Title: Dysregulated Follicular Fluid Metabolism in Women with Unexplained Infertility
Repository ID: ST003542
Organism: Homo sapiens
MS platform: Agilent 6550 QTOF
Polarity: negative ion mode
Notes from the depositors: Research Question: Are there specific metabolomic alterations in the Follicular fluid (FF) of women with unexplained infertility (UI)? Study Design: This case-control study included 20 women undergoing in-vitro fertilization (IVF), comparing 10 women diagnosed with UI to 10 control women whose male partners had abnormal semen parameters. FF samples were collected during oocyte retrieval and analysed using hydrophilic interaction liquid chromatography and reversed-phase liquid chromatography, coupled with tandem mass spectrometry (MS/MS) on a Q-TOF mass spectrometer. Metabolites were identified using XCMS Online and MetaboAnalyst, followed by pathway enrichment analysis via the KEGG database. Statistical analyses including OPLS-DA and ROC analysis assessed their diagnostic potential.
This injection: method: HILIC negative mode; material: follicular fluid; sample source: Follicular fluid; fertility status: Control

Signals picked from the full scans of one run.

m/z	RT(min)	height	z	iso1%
255.2311	9.85	6.6e2	-	-
128.0100	9.85	5.9e2	-	-
134.0183	9.85	5.2e2	-	-
193.0348	9.86	1.2e3	-	-
244.9881	9.86	1.1e3	-	-
142.9891	9.86	6.2e2	-	-
264.9939	9.86	5.6e2	-	-
234.9864	9.86	4.7e2	-	-
280.9832	9.86	4.2e2	-	-
276.9927	9.88	7.6e2	-	-
130.0468	9.88	7.1e2	-	-
370.9953	9.88	5.6e2	-	-
344.9965	9.88	4.7e2	-	-
156.9964	9.90	6.2e2	-	-
146.0233	9.90	5.7e2	-	-
176.0111	9.90	4.8e2	-	-
373.0799	9.90	3.6e2	-	-
205.0307	9.90	3.4e2	-	-
215.0556	9.91	8.6e2	-	-
202.9987	9.91	6.1e2	-	-
144.9923	9.91	5.4e2	-	-
210.9992	9.91	4.5e2	-	-
164.9262	9.91	4.0e2	-	-
135.0043	9.91	3.6e2	-	-
331.0014	9.91	3.5e2	-	-
320.9775	9.91	3.5e2	-	-
189.0011	9.93	5.8e2	-	-
356.9785	9.93	4.9e2	-	-
137.0240	9.93	4.6e2	-	-
408.2832	9.93	4.2e2	-	-
257.0735	9.93	4.1e2	-	-
327.0319	9.93	2.5e2	-	-
152.9890	9.95	6.9e2	-	-
139.0036	9.95	5.1e2	-	-
316.8667	9.95	4.7e2	-	-
226.9926	9.96	8.8e2	-	-
162.0203	9.96	8.1e2	-	-
241.0075	9.96	6.7e2	-	-
196.9853	9.96	5.7e2	-	-
341.0017	9.96	5.6e2	-	-
